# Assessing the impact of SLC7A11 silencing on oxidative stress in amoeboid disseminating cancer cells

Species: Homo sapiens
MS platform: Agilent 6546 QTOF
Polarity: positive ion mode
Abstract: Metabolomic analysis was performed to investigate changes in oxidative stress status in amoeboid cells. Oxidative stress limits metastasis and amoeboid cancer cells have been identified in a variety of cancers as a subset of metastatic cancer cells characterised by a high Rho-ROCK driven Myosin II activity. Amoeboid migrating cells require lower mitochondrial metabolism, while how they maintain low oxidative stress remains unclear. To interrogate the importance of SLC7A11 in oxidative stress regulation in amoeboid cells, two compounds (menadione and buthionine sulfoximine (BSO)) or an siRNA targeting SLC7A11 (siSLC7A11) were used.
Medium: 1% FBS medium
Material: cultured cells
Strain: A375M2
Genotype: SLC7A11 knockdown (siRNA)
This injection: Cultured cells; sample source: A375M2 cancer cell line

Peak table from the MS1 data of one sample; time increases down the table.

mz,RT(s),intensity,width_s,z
539.440,8,1.6e4,7,-
604.494,9,2.1e4,3,-
329.213,9,9.3e3,5,-
613.336,9,7.7e3,5,-
614.478,9,5.4e3,6,-
101.107,10,1.8e4,4,-
560.468,10,1.6e4,6,1
288.921,10,1.5e4,3,-
261.129,10,1.5e4,9,-
104.106,10,1.1e4,4,-
220.933,10,9.8e3,4,-
418.876,10,8.7e3,3,-
569.312,10,7.1e3,5,-
657.362,10,7.1e3,5,-
701.389,10,5.7e3,7,-
475.323,10,5.4e3,10,-
574.458,11,2.1e4,4,1
282.903,11,1.7e4,5,-
350.890,11,1.5e4,4,-
217.103,11,1.0e4,11,-
134.099,11,6.4e3,20,-
328.896,12,1.6e4,5,-
474.831,12,1.5e4,5,-
458.853,12,1.3e4,4,-
599.362,12,1.2e4,7,1
182.961,12,1.1e4,3,-
266.926,12,6.2e3,7,-
128.018,13,2.6e4,8,-
162.973,13,1.9e4,5,-
218.909,13,1.2e4,8,-
125.985,13,9.6e3,7,-
170.927,13,9.5e3,6,-
100.956,13,8.2e3,10,-
215.920,13,8.0e3,5,-
385.170,13,6.7e3,8,-
186.006,14,1.9e4,9,-
126.967,14,6.7e3,9,-
220.882,14,5.7e3,6,-
210.887,15,6.3e3,6,-
140.001,16,2.0e4,8,-
174.877,16,1.7e4,11,-
168.912,16,8.7e3,11,-
627.647,16,6.7e3,9,1
160.180,17,2.1e4,9,-
252.864,18,1.3e4,13,-
143.153,18,1.1e4,8,-
109.942,18,6.4e3,18,-
126.936,19,2.6e4,14,-
320.851,19,7.8e3,10,-
116.088,19,6.0e3,24,-
282.892,20,1.3e4,12,1
117.930,21,2.5e4,15,-
120.935,21,1.7e4,6,-
258.880,21,6.1e3,11,-
304.886,22,6.8e3,11,-
340.844,22,5.8e3,11,-
450.808,23,1.3e4,10,-
233.890,23,1.0e4,11,-
224.885,23,7.7e3,10,-
218.888,23,7.5e3,13,-
642.735,23,6.5e3,11,-
648.748,23,5.5e3,8,-
332.856,24,6.4e3,10,-
225.902,24,5.7e3,8,-
236.909,24,5.5e3,8,-
626.768,25,1.0e4,11,-
288.841,25,5.9e3,4,-
242.916,25,5.5e3,9,-
434.842,26,1.2e4,12,-
632.783,26,6.5e3,11,-
818.697,26,6.2e3,11,-
255.943,27,8.8e3,16,-
824.712,27,7.6e3,10,-
206.928,27,7.1e3,10,-
604.789,28,1.8e4,15,-
321.872,28,5.6e3,12,-
802.730,29,1.0e4,11,-
466.326,30,1.3e4,17,1
786.766,30,1.1e4,13,-
532.436,30,8.4e3,10,1
978.692,30,6.0e3,7,-
375.905,30,5.6e3,5,-
207.923,31,5.4e3,19,-
780.752,32,1.2e4,80,-
414.839,32,1.1e4,141,-
560.468,32,1.1e4,11,1
118.086,33,8.1e3,30,-
394.872,33,7.0e3,67,-
590.801,34,1.3e4,54,-
1100.737,35,6.1e3,8,-
531.405,36,2.5e4,20,1
126.054,36,2.5e4,42,1
942.727,36,9.0e3,32,-
748.819,37,1.2e4,54,-
1118.689,37,8.4e3,25,-
1270.692,37,6.5e3,22,-
1118.712,37,6.4e3,27,-
1102.721,39,7.5e3,34,-
1308.638,39,6.3e3,27,-
110.939,39,5.7e3,38,-
581.807,40,1.4e4,29,-
358.881,40,9.1e3,34,-
159.963,40,6.4e3,48,-
726.838,41,1.7e4,36,1
918.768,41,1.7e4,39,-
252.143,41,1.2e4,63,-
574.834,41,1.2e4,58,-
1122.722,41,5.4e3,15,-
902.800,42,1.2e4,37,-
1080.742,42,1.2e4,27,-
1132.677,42,8.5e3,20,-
880.821,42,7.5e3,21,-
100.075,42,5.9e3,37,-
728.817,43,1.5e4,28,-
750.796,43,1.0e4,32,-
704.859,43,6.0e3,32,-
1490.616,43,5.8e3,41,1
590.816,43,5.7e3,20,-
1094.731,44,1.2e4,32,1
1078.763,44,1.2e4,36,-
766.764,44,1.1e4,42,-
1292.672,44,1.1e4,41,-
1276.703,44,7.2e3,33,-
1468.630,44,6.7e3,32,-
1294.652,44,5.6e3,30,-
1138.708,44,5.6e3,13,-
372.869,45,2.7e4,86,-
904.780,45,1.2e4,27,-
528.896,45,1.1e4,33,-
356.892,45,9.5e3,64,-
926.759,45,8.5e3,30,-
178.974,45,6.6e3,37,-
1100.743,46,8.8e3,41,-
177.974,46,7.9e3,32,-
924.802,46,6.0e3,5,-
1254.727,48,7.5e3,35,-
1116.709,49,1.5e4,42,1
405.845,49,1.1e4,57,-
392.883,49,6.8e3,85,-
1132.677,50,7.8e3,19,-
354.859,50,5.4e3,57,-
764.785,52,2.1e4,65,-
940.747,52,1.6e4,50,-
398.873,52,1.3e4,146,-
568.845,52,6.3e3,43,-
956.715,53,1.1e4,52,-
1138.689,53,7.4e3,38,-
1314.652,53,6.8e3,48,-
1468.639,54,5.6e3,23,-
924.781,55,1.2e4,48,-
1122.724,56,5.9e3,29,-
766.782,56,5.4e3,7,-
572.857,58,1.5e4,63,-
926.760,58,5.7e3,20,-
396.895,61,2.1e4,74,-
198.961,61,1.2e4,41,-
182.927,61,6.1e3,130,-
1276.707,61,5.7e3,17,-
956.731,62,5.6e3,8,-
946.764,63,6.8e3,27,-
1100.755,65,6.4e3,8,-
962.728,66,8.8e3,68,-
750.796,66,7.4e3,18,-
375.904,67,9.3e3,59,-
160.964,67,5.8e3,45,-
1132.680,67,5.5e3,23,-
923.007,68,9.1e3,85,-
594.839,68,9.0e3,77,-
902.810,69,5.6e3,9,-
508.000,70,7.0e3,37,1
788.746,71,5.4e3,53,-
427.826,71,5.3e3,58,-
770.801,73,6.9e3,49,-
419.085,73,6.9e3,58,-
581.811,76,5.4e3,13,-
136.061,77,9.6e3,48,-
588.823,79,2.7e4,96,-
984.711,79,5.7e3,33,-
394.850,81,8.3e3,107,-
978.694,84,7.1e3,51,-
418.877,87,1.0e4,103,-
962.739,87,5.9e3,10,-
808.746,87,5.8e3,89,-
610.805,89,1.4e4,104,-
940.755,91,6.7e3,14,-
802.731,93,7.2e3,106,-
201.101,95,7.2e3,62,-
394.840,95,5.4e3,11,-
200.928,97,1.1e4,111,-
200.899,98,6.3e3,109,-
962.734,101,5.4e3,14,-
202.923,103,1.5e4,105,-
218.939,104,2.4e4,107,-
198.962,106,6.3e3,13,-
632.786,112,8.8e3,87,-
626.770,114,1.0e4,86,-
278.905,114,8.8e3,83,-
410.816,118,1.0e4,98,-
302.891,120,1.0e4,74,-
224.885,123,8.9e3,55,-
